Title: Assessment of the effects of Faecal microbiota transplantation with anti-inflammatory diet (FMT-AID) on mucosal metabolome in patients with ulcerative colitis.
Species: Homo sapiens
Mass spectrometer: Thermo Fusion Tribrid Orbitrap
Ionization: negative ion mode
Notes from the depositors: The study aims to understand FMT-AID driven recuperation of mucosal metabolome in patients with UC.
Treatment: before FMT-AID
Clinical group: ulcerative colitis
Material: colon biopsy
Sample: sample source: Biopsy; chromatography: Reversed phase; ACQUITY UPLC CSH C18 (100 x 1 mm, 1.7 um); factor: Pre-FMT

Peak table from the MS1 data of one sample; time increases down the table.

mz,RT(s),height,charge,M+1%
303.0836,249,2.8e4,-,-
369.1306,249,2.6e4,-,-
173.5378,249,2.6e4,-,-
187.0724,249,1.8e4,-,-
475.1320,249,1.8e4,-,-
320.0734,249,1.3e4,-,-
410.0318,249,1.2e4,-,-
418.9796,249,1.0e4,-,-
238.9969,249,9.9e3,-,-
166.9750,249,8.9e3,-,-
162.0031,249,8.8e3,-,-
116.9425,249,8.6e3,-,-
139.0399,249,7.2e3,-,-
421.8836,249,6.9e3,-,-
188.0564,249,6.8e3,-,-
91.0132,251,4.7e4,-,-
161.9356,251,3.8e4,-,-
255.0446,251,3.0e4,-,-
185.0568,251,2.6e4,-,-
204.9425,251,2.5e4,-,-
257.0780,251,2.1e4,-,-
299.0321,251,1.6e4,-,-
289.8855,251,1.2e4,-,-
375.8780,251,1.2e4,-,-
162.9330,251,1.1e4,-,-
241.8922,251,1.0e4,-,-
258.9162,251,1.0e4,-,-
136.0403,251,1.0e4,-,-
208.9346,251,1.0e4,-,-
237.9078,251,9.0e3,-,-
465.5602,251,8.9e3,-,-
291.8651,251,8.3e3,-,-
618.0858,251,6.5e3,-,-
425.9971,251,6.2e3,-,-
216.0515,251,5.6e3,-,-
335.8911,253,5.4e4,-,-
388.0653,253,4.0e4,-,-
616.0914,253,3.2e4,-,-
369.0219,253,2.5e4,-,-
378.9186,253,2.5e4,-,-
371.9011,253,2.4e4,-,-
328.0454,253,2.0e4,-,-
418.0972,253,2.0e4,-,-
175.0611,253,1.5e4,-,-
404.0150,253,1.5e4,-,-
241.8827,253,1.4e4,-,-
203.9461,253,1.3e4,-,-
233.9469,253,1.2e4,-,-
181.0367,253,1.1e4,-,-
446.9060,253,1.0e4,-,-
272.9673,253,9.6e3,-,-
325.8623,253,9.5e3,-,-
359.8712,253,8.7e3,-,-
248.9189,253,8.5e3,-,-
322.8870,253,8.4e3,-,-
226.9661,253,8.1e3,-,-
262.9119,253,6.7e3,-,-
143.9331,253,6.4e3,-,-
203.0866,253,6.4e3,-,-
372.9740,253,6.1e3,-,-
349.0446,253,6.0e3,-,-
403.8786,253,5.9e3,-,-
307.0339,253,5.7e3,-,-
115.0399,255,6.8e4,-,-
291.8838,255,1.2e4,-,-
440.8891,255,1.1e4,-,-
328.9039,255,9.7e3,-,-
227.8944,255,9.5e3,-,-
384.9356,255,8.5e3,-,-
356.8308,255,8.0e3,-,-
495.1848,255,7.6e3,-,-
269.0434,255,7.1e3,-,-
283.9135,255,6.9e3,-,-
150.9799,255,6.1e3,-,-
486.2209,256,5.8e4,1,29
433.1231,256,3.4e4,-,-
633.0871,256,2.8e4,-,-
331.1626,256,1.6e4,-,-
265.1196,256,1.4e4,-,-
154.9749,256,1.3e4,-,-
376.0864,256,1.0e4,-,-
232.9446,256,9.4e3,-,-
422.0932,256,8.7e3,-,-
508.2027,256,7.5e3,-,-
139.0148,256,5.4e3,-,-
159.9390,258,8.4e4,-,-
354.1057,258,5.8e4,1,14
279.0988,258,4.0e4,-,-
91.0129,258,3.2e4,-,-
337.0445,258,2.4e4,-,-
185.0431,258,1.7e4,-,-
205.0354,258,1.5e4,-,-
329.1832,258,1.4e4,-,-
187.0612,258,8.5e3,-,-
171.9469,258,7.8e3,-,-
277.0865,260,8.2e4,-,-
393.1234,260,4.1e4,-,-
351.0560,260,1.8e4,-,-
261.0552,260,1.6e4,-,-
417.1015,260,1.3e4,-,-
344.0404,260,1.2e4,-,-
316.0399,260,1.0e4,-,-
184.9930,260,1.0e4,-,-
446.1420,260,1.0e4,-,-
127.0035,260,7.3e3,-,-
226.9964,260,7.3e3,-,-
444.9694,260,7.2e3,-,-
245.1144,262,5.1e4,-,-
138.9874,262,3.1e4,-,-
450.1553,262,2.6e4,-,-
460.1076,262,2.1e4,-,-
426.0689,262,2.1e4,-,-
400.1114,262,2.0e4,-,-
213.1245,262,2.0e4,-,-
318.1494,262,1.7e4,-,-
154.9746,262,1.5e4,-,-
173.0091,262,1.1e4,-,-
360.0716,262,1.1e4,-,-
306.9990,262,1.0e4,-,-
316.1516,262,9.0e3,-,-
73.0293,262,8.1e3,-,-
479.1899,262,7.3e3,-,-
237.9165,262,7.3e3,-,-
114.0559,262,7.2e3,-,-
213.0534,262,6.8e3,-,-
354.9998,264,9.4e4,-,-
300.0467,264,7.4e4,1,11
362.0172,264,7.3e4,1,16
428.0679,264,7.1e4,-,-
593.1471,264,5.1e4,-,-
312.0025,264,4.2e4,-,-
436.1398,264,3.3e4,-,-
249.0494,264,3.1e4,-,-
164.9569,264,3.1e4,-,-
542.0609,264,3.0e4,-,-
431.0761,264,2.9e4,-,-
310.0022,264,2.6e4,-,-
263.9971,264,2.5e4,-,-
422.9874,264,2.4e4,-,-
238.9129,264,2.4e4,-,-
368.0342,264,2.2e4,-,-
358.9767,264,2.0e4,-,-
313.9980,264,1.6e4,-,-
147.0450,264,1.6e4,-,-
351.0054,264,1.6e4,-,-
265.0044,264,1.5e4,-,-
318.0100,264,1.4e4,-,-
423.9879,264,1.2e4,-,-
536.2116,264,1.2e4,-,-
434.1248,264,1.2e4,-,-
278.0522,264,1.1e4,-,-
85.0293,264,1.1e4,-,-
436.0217,264,1.0e4,-,-
270.1461,264,9.8e3,-,-
159.0298,264,9.5e3,-,-
115.0206,264,9.0e3,-,-
133.0312,264,8.3e3,-,-
491.9756,264,7.6e3,-,-
298.9656,264,7.5e3,-,-
161.8940,264,7.2e3,-,-
169.0505,264,6.9e3,-,-
437.5827,265,3.3e4,-,-
430.0046,265,3.3e4,-,-
404.9823,265,2.7e4,-,-
376.1186,265,2.5e4,-,-
226.9181,265,2.1e4,-,-
376.9817,265,2.1e4,-,-
192.0336,265,1.7e4,-,-
399.1510,265,1.7e4,-,-
158.0458,265,1.5e4,-,-
435.1260,265,1.4e4,-,-
472.9697,265,1.4e4,-,-
414.1997,265,1.3e4,-,-
299.0540,265,1.2e4,-,-
379.9900,265,1.1e4,-,-
173.0455,265,9.9e3,-,-
173.1183,265,7.2e3,-,-
634.0902,265,6.9e3,-,-
190.0179,267,9.4e4,-,-
300.1818,267,5.2e4,-,-
497.1022,267,3.5e4,-,-
235.0726,267,2.9e4,-,-
368.1693,267,2.2e4,-,-
160.9391,267,1.3e4,-,-
418.1947,267,1.2e4,-,-
497.9922,267,1.0e4,-,-
244.1304,267,9.2e3,-,-
422.0262,269,7.1e4,-,-
395.0072,269,3.3e4,-,-
426.0224,269,2.8e4,-,-
418.0135,269,2.5e4,-,-
112.0402,269,2.2e4,-,-
217.1194,269,2.2e4,-,-
490.9823,269,1.3e4,-,-
258.0055,269,1.2e4,-,-
160.0695,269,1.1e4,-,-
629.0738,269,7.7e3,-,-
248.0778,269,6.5e3,-,-
298.0699,271,5.0e4,-,-
366.1309,271,4.5e4,-,-
97.0657,271,1.0e4,-,-
300.1567,271,9.7e3,-,-
204.9667,271,9.4e3,-,-
584.3054,271,8.6e3,-,-
195.9891,271,7.5e3,-,-
174.9606,271,6.6e3,-,-
470.2258,273,2.5e4,-,-
302.1182,273,1.6e4,-,-
165.0418,273,1.1e4,-,-
433.8718,273,8.9e3,-,-
231.8714,273,7.8e3,-,-
139.0399,273,7.7e3,-,-
150.0262,273,5.4e3,-,-
304.0788,274,6.1e4,-,-
241.0831,274,6.1e4,-,-
277.0599,274,4.8e4,-,-
90.9939,274,4.2e4,-,-
279.0569,274,1.7e4,-,-
476.0933,274,1.5e4,-,-
219.0776,274,1.4e4,-,-
151.0226,274,1.3e4,-,-
309.1129,274,1.1e4,-,-
300.0663,274,1.1e4,-,-
449.0970,274,9.2e3,-,-
274.9958,274,7.6e3,-,-
369.1782,274,6.6e3,-,-
225.8974,276,2.7e4,-,-
278.1148,276,2.5e4,-,-
218.9824,276,2.1e4,-,-
423.0019,276,1.9e4,-,-
158.9409,276,1.8e4,-,-
301.1519,276,1.8e4,-,-
626.2433,276,1.7e4,-,-
231.0446,276,1.6e4,-,-
352.1152,276,1.2e4,-,-
336.8908,276,9.2e3,-,-
143.9340,276,8.9e3,-,-
283.9135,276,7.5e3,-,-
155.0713,276,6.9e3,-,-
232.9351,276,6.8e3,-,-
135.9019,276,6.5e3,-,-
164.0352,278,3.6e4,-,-
371.9011,278,2.7e4,-,-
262.0392,278,1.8e4,-,-
670.3171,278,1.7e4,-,-
440.2881,278,1.3e4,-,-
353.1833,278,1.2e4,-,-
414.2726,278,1.1e4,-,-
271.0761,278,1.1e4,-,-
142.9248,278,1.0e4,-,-
241.8922,278,9.3e3,-,-
166.9750,278,9.2e3,-,-
215.9218,278,7.6e3,-,-
291.8653,278,6.6e3,-,-
225.1133,278,5.8e3,-,-
611.1367,280,4.3e4,1,23
308.1175,280,3.9e4,-,-
652.1013,280,3.7e4,1,27
205.0718,280,3.0e4,-,-
447.1922,280,3.0e4,-,-
293.1145,280,2.7e4,-,-
299.0635,280,2.5e4,-,-
353.8961,280,2.5e4,-,-
673.0797,280,2.5e4,-,-
365.8838,280,2.1e4,-,-
326.1247,280,1.9e4,-,-
162.9337,280,1.4e4,-,-
90.9966,280,1.3e4,-,-
212.9975,280,1.1e4,-,-
171.9469,280,8.8e3,-,-
268.8686,280,8.3e3,-,-
248.9189,280,8.0e3,-,-
324.1090,280,7.9e3,-,-
145.9416,280,7.4e3,-,-
443.8656,280,7.2e3,-,-
452.9231,280,7.0e3,-,-
244.0286,281,4.6e4,-,-
809.3809,281,2.8e4,1,43
201.1245,281,1.6e4,-,-
141.0192,281,1.4e4,-,-
205.9327,281,1.2e4,-,-
314.1724,281,1.2e4,-,-
161.0818,281,1.0e4,-,-
140.0117,281,9.8e3,-,-
447.2098,281,9.1e3,-,-
194.9898,281,8.6e3,-,-
329.8386,281,6.7e3,-,-
158.0822,283,1.0e5,-,-
225.0881,283,7.1e4,-,-
261.8511,283,1.6e4,-,-
449.5883,283,1.3e4,-,-
104.0207,283,1.3e4,-,-
277.8769,283,8.5e3,-,-
286.9085,283,8.5e3,-,-
296.9842,283,8.2e3,-,-
325.9013,283,8.0e3,-,-
303.9137,285,4.1e4,-,-
91.0131,285,3.9e4,-,-
255.0963,285,1.6e4,-,-
369.8611,285,1.0e4,-,-
95.0249,285,8.9e3,-,-
123.0279,285,5.9e3,-,-
263.0093,287,6.7e4,-,-
309.1090,287,5.7e4,-,-
278.1069,287,4.1e4,-,-
257.9138,287,3.3e4,-,-
640.1028,287,2.2e4,-,-
236.9296,287,2.2e4,-,-
179.0560,287,2.0e4,-,-
214.0487,287,1.4e4,-,-
376.0666,287,1.1e4,-,-
238.9969,287,1.0e4,-,-
221.0932,289,3.6e4,-,-
531.3151,289,3.3e4,-,-
343.1626,289,1.6e4,-,-
236.0790,289,1.6e4,-,-
150.9814,289,7.1e3,-,-
225.0171,289,6.9e3,-,-
147.0661,289,6.7e3,-,-
403.1448,290,6.6e4,-,-
300.1818,290,2.9e4,-,-
334.1411,290,2.9e4,-,-
457.5858,290,1.1e4,-,-
245.0967,290,8.2e3,-,-
426.5612,290,7.2e3,-,-
90.9081,290,6.6e3,-,-
271.9295,290,6.4e3,-,-
259.1301,292,4.0e4,-,-
368.1693,292,2.9e4,-,-
352.0645,292,2.8e4,-,-
156.0665,292,1.8e4,-,-
153.0192,292,1.3e4,-,-
89.0149,292,1.2e4,-,-
113.0606,292,7.9e3,-,-
246.9366,292,7.8e3,-,-
172.9579,292,7.0e3,-,-
137.0355,292,6.0e3,-,-
387.0254,294,4.1e4,-,-
91.0134,294,3.6e4,-,-
404.0155,294,3.6e4,-,-
345.1781,294,3.5e4,-,-
245.1144,294,3.0e4,-,-
418.1292,294,2.7e4,-,-
400.0029,294,2.1e4,-,-
420.1449,294,1.7e4,-,-
143.0712,294,1.5e4,-,-
227.1039,294,9.8e3,-,-
221.0819,294,9.2e3,-,-
115.0206,294,9.0e3,-,-
237.9304,294,9.0e3,-,-
254.9171,294,8.2e3,-,-
116.9143,294,7.6e3,-,-
112.0515,294,7.3e3,-,-
102.9486,294,6.5e3,-,-
174.9303,294,5.7e3,-,-
221.1031,296,9.6e4,-,-
286.0910,296,5.8e4,-,-
277.1196,296,4.4e4,-,-
464.2504,296,4.3e4,-,-
352.1040,296,3.6e4,-,-
530.2738,296,2.5e4,-,-
513.3409,296,1.6e4,-,-
481.2406,296,1.4e4,-,-
506.2008,296,1.2e4,-,-
163.9413,296,1.0e4,-,-
182.0458,296,8.6e3,-,-
201.1133,296,8.1e3,-,-
327.8594,296,7.4e3,-,-
201.0769,296,6.4e3,-,-
232.9352,296,5.6e3,-,-
438.0747,297,3.1e4,-,-
564.2064,297,2.7e4,-,-
196.9855,297,2.1e4,-,-
440.2631,297,1.9e4,-,-
89.0257,297,1.8e4,-,-
89.0263,297,1.0e4,-,-
359.1575,297,7.6e3,-,-
588.0753,297,6.4e3,-,-
208.0545,297,5.0e3,-,-
549.0879,299,6.3e4,1,23
335.8911,299,6.3e4,-,-
206.0459,299,4.7e4,-,-
275.0887,299,2.1e4,-,-
215.0926,299,1.3e4,-,-
236.9266,299,1.2e4,-,-
237.9078,299,1.0e4,-,-
421.8837,299,8.8e3,-,-
337.8884,299,6.2e3,-,-
387.2251,301,2.4e4,-,-
307.8907,301,2.2e4,-,-
275.8799,301,2.1e4,-,-
154.9750,301,1.5e4,-,-
352.8538,301,1.4e4,-,-
291.8838,301,1.2e4,-,-
190.9460,301,6.2e3,-,-
295.0760,303,2.4e4,-,-
116.9298,303,1.9e4,-,-
314.1725,303,1.6e4,-,-
309.1129,303,1.3e4,-,-
184.0615,303,1.2e4,-,-
